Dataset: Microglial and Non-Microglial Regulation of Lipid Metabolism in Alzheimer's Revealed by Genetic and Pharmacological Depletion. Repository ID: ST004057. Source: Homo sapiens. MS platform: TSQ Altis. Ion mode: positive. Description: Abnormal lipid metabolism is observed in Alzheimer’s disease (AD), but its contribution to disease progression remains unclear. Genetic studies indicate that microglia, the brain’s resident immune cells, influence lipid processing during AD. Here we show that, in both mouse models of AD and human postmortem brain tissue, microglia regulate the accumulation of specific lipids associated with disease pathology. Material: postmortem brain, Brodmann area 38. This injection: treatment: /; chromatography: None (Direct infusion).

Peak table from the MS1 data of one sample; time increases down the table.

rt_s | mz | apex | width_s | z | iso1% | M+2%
377 | 965.3 | 1.8e5 | 32 | - | - | -
377 | 999.4 | 1.7e5 | 13 | - | - | -
377 | 690.4 | 1.5e5 | 7 | - | - | -
378 | 974.8 | 1.8e5 | 27 | - | - | -
378 | 993.0 | 1.7e5 | 14 | - | - | -
378 | 986.3 | 1.6e5 | 26 | - | - | -
378 | 744.0 | 1.9e5 | 19 | - | - | -
378 | 939.2 | 1.9e5 | 22 | - | - | -
378 | 982.8 | 1.5e5 | 6 | - | - | -
379 | 885.7 | 2.0e5 | 22 | - | - | -
379 | 918.9 | 1.9e5 | 18 | - | - | -
379 | 892.9 | 1.9e5 | 3 | - | - | -
379 | 963.3 | 1.8e5 | 6 | - | - | -
379 | 628.3 | 1.8e5 | 21 | - | - | -
379 | 991.9 | 1.6e5 | 18 | - | - | -
380 | 910.8 | 1.5e5 | 8 | - | - | -
381 | 907.6 | 2.0e5 | 21 | - | - | -
381 | 973.5 | 1.9e5 | 12 | - | - | -
381 | 707.1 | 1.9e5 | 10 | - | - | -
382 | 948.5 | 2.0e5 | 14 | - | - | -
382 | 626.5 | 1.8e5 | 3 | - | - | -
382 | 865.1 | 1.8e5 | 8 | - | - | -
382 | 940.1 | 1.8e5 | 11 | - | - | -
382 | 614.0 | 1.7e5 | 5 | - | - | -
382 | 990.7 | 1.9e5 | 74 | - | - | -
382 | 856.2 | 1.5e5 | 6 | - | - | -
383 | 712.9 | 1.9e5 | 8 | - | - | -
383 | 975.8 | 1.8e5 | 30 | - | - | -
383 | 950.8 | 1.8e5 | 5 | - | - | -
383 | 908.0 | 1.8e5 | 14 | - | - | -
383 | 966.2 | 1.7e5 | 21 | - | - | -
383 | 893.2 | 1.4e5 | 5 | - | - | -
384 | 979.2 | 1.9e5 | 10 | - | - | -
384 | 941.0 | 1.8e5 | 14 | - | - | -
384 | 883.1 | 1.7e5 | 10 | - | - | -
385 | 993.9 | 2.0e5 | 20 | 1 | 97 | -
385 | 875.4 | 2.0e5 | 19 | - | - | -
385 | 911.2 | 1.9e5 | 8 | - | - | -
385 | 653.0 | 1.8e5 | 11 | - | - | -
385 | 903.1 | 1.8e5 | 6 | - | - | -
385 | 979.9 | 1.7e5 | 29 | - | - | -
385 | 987.2 | 1.6e5 | 12 | - | - | -
385 | 861.0 | 1.3e5 | 8 | - | - | -
386 | 868.8 | 2.0e5 | 17 | - | - | -
386 | 878.3 | 1.9e5 | 6 | - | - | -
386 | 960.0 | 1.8e5 | 15 | - | - | -
386 | 892.0 | 1.8e5 | 9 | - | - | -
386 | 832.0 | 1.7e5 | 7 | - | - | -
386 | 974.9 | 1.6e5 | 7 | - | - | -
386 | 902.1 | 1.5e5 | 6 | - | - | -
386 | 961.5 | 2.0e5 | 9 | - | - | -
386 | 954.2 | 1.9e5 | 38 | - | - | -
386 | 916.8 | 1.7e5 | 20 | - | - | -
386 | 969.4 | 1.7e5 | 17 | - | - | -
387 | 889.7 | 2.0e5 | 20 | - | - | -
387 | 672.5 | 2.0e5 | 12 | - | - | -
387 | 602.5 | 1.7e5 | 14 | - | - | -
388 | 881.8 | 1.7e5 | 9 | - | - | -
388 | 983.0 | 1.5e5 | 4 | - | - | -
389 | 958.6 | 2.0e5 | 28 | - | - | -
389 | 973.9 | 1.8e5 | 24 | - | - | -
389 | 988.1 | 1.5e5 | 8 | - | - | -
390 | 968.9 | 2.0e5 | 26 | - | - | -
390 | 940.5 | 1.9e5 | 14 | - | - | -
390 | 941.7 | 1.9e5 | 32 | - | - | -
391 | 866.8 | 2.0e5 | 7 | - | - | -
392 | 870.0 | 2.0e5 | 10 | - | - | -
392 | 612.2 | 2.0e5 | 11 | - | - | -
392 | 987.6 | 1.8e5 | 14 | - | - | -
392 | 889.3 | 1.4e5 | 7 | - | - | -
392 | 991.8 | 1.4e5 | 3 | - | - | -
393 | 978.9 | 1.9e5 | 10 | - | - | -
393 | 745.8 | 1.6e5 | 8 | - | - | -
394 | 904.0 | 2.0e5 | 19 | - | - | -
394 | 957.5 | 2.0e5 | 9 | - | - | -
394 | 618.1 | 1.9e5 | 10 | - | - | -
394 | 856.2 | 1.6e5 | 10 | - | - | -
394 | 912.0 | 2.0e5 | 6 | - | - | -
394 | 641.2 | 1.9e5 | 13 | - | - | -
394 | 967.9 | 1.7e5 | 10 | - | - | -
394 | 993.2 | 1.5e5 | 26 | - | - | -
394 | 959.2 | 1.5e5 | 6 | - | - | -
394 | 982.6 | 1.5e5 | 11 | - | - | -
395 | 937.9 | 1.9e5 | 62 | - | - | -
395 | 906.0 | 1.9e5 | 7 | - | - | -
395 | 628.1 | 1.8e5 | 17 | - | - | -
395 | 983.9 | 1.8e5 | 16 | - | - | -
395 | 976.3 | 1.7e5 | 35 | - | - | -
395 | 969.3 | 1.4e5 | 8 | - | - | -
395 | 900.2 | 1.4e5 | 5 | - | - | -
396 | 700.1 | 1.9e5 | 8 | - | - | -
396 | 916.9 | 1.9e5 | 4 | - | - | -
396 | 949.6 | 1.8e5 | 19 | - | - | -
397 | 608.0 | 2.0e5 | 14 | - | - | -
397 | 973.0 | 2.0e5 | 27 | - | - | -
397 | 886.9 | 1.9e5 | 10 | - | - | -
397 | 864.1 | 1.8e5 | 22 | - | - | -
397 | 952.0 | 1.7e5 | 7 | - | - | -
397 | 924.4 | 1.6e5 | 18 | - | - | -
398 | 866.3 | 2.0e5 | 16 | - | - | -
398 | 903.0 | 2.0e5 | 17 | - | - | -
398 | 621.5 | 1.9e5 | 4 | - | - | -
398 | 985.9 | 1.8e5 | 23 | - | - | -
398 | 995.3 | 1.5e5 | 3 | - | - | -
398 | 960.3 | 1.5e5 | 6 | - | - | -
399 | 978.9 | 2.0e5 | 3 | - | - | -
400 | 926.7 | 2.0e5 | 20 | - | - | -
400 | 685.8 | 1.9e5 | 13 | - | - | -
400 | 820.3 | 1.9e5 | 5 | - | - | -
400 | 974.3 | 1.9e5 | 14 | - | - | -
400 | 955.2 | 1.8e5 | 16 | - | - | -
400 | 875.0 | 1.7e5 | 10 | - | - | -
400 | 917.2 | 1.3e5 | 6 | - | - | -
401 | 910.2 | 2.0e5 | 9 | - | - | -
401 | 875.8 | 1.8e5 | 8 | - | - | -
401 | 873.2 | 1.8e5 | 10 | - | - | -
401 | 987.1 | 1.6e5 | 15 | - | - | -
402 | 972.0 | 2.0e5 | 25 | - | - | -
402 | 887.5 | 1.9e5 | 13 | - | - | -
402 | 916.8 | 1.9e5 | 17 | - | - | -
402 | 983.5 | 2.0e5 | 27 | - | - | -
402 | 684.8 | 1.8e5 | 11 | - | - | -
402 | 938.7 | 1.5e5 | 12 | - | - | -
403 | 995.1 | 1.6e5 | 6 | - | - | -
403 | 998.9 | 1.5e5 | 26 | - | - | -
404 | 702.3 | 2.0e5 | 13 | - | - | -
404 | 959.6 | 1.9e5 | 19 | - | - | -
404 | 996.3 | 1.6e5 | 10 | - | - | -
404 | 969.0 | 1.6e5 | 5 | - | - | -
405 | 871.4 | 1.9e5 | 6 | - | - | -
405 | 936.2 | 1.8e5 | 10 | - | - | -
405 | 844.1 | 1.7e5 | 7 | - | - | -
406 | 900.1 | 1.9e5 | 6 | - | - | -
406 | 994.6 | 1.9e5 | 28 | - | - | -
406 | 608.4 | 1.9e5 | 13 | - | - | -
406 | 940.1 | 1.7e5 | 16 | - | - | -
406 | 970.2 | 1.5e5 | 12 | - | - | -
407 | 907.9 | 1.8e5 | 10 | - | - | -
407 | 893.1 | 1.7e5 | 11 | - | - | -
408 | 607.0 | 2.0e5 | 11 | - | - | -
408 | 716.3 | 1.9e5 | 6 | - | - | -
408 | 837.2 | 1.7e5 | 11 | - | - | -
408 | 960.2 | 1.7e5 | 10 | - | - | -
408 | 959.1 | 1.6e5 | 6 | - | - | -
409 | 905.0 | 1.9e5 | 10 | - | - | -
409 | 904.2 | 1.8e5 | 12 | - | - | -
409 | 923.4 | 1.7e5 | 10 | - | - | -
409 | 891.2 | 1.6e5 | 3 | - | - | -
409 | 698.2 | 1.5e5 | 6 | - | - | -
410 | 602.1 | 1.8e5 | 14 | - | - | -
410 | 881.9 | 1.3e5 | 5 | - | - | -
410 | 974.0 | 1.9e5 | 6 | - | - | -
410 | 956.9 | 1.9e5 | 11 | - | - | -
410 | 951.0 | 1.7e5 | 17 | - | - | -
412 | 940.7 | 1.9e5 | 15 | - | - | -
414 | 998.0 | 1.8e5 | 21 | - | - | -
414 | 982.5 | 1.5e5 | 9 | - | - | -
414 | 970.3 | 1.2e5 | 6 | - | - | -
414 | 971.1 | 2.0e5 | 17 | - | - | -
414 | 861.1 | 2.0e5 | 6 | 1 | 79 | -
414 | 872.2 | 1.5e5 | 10 | - | - | -
415 | 942.4 | 1.9e5 | 13 | - | - | -
417 | 888.3 | 2.0e5 | 6 | - | - | -
417 | 702.4 | 1.8e5 | 5 | - | - | -
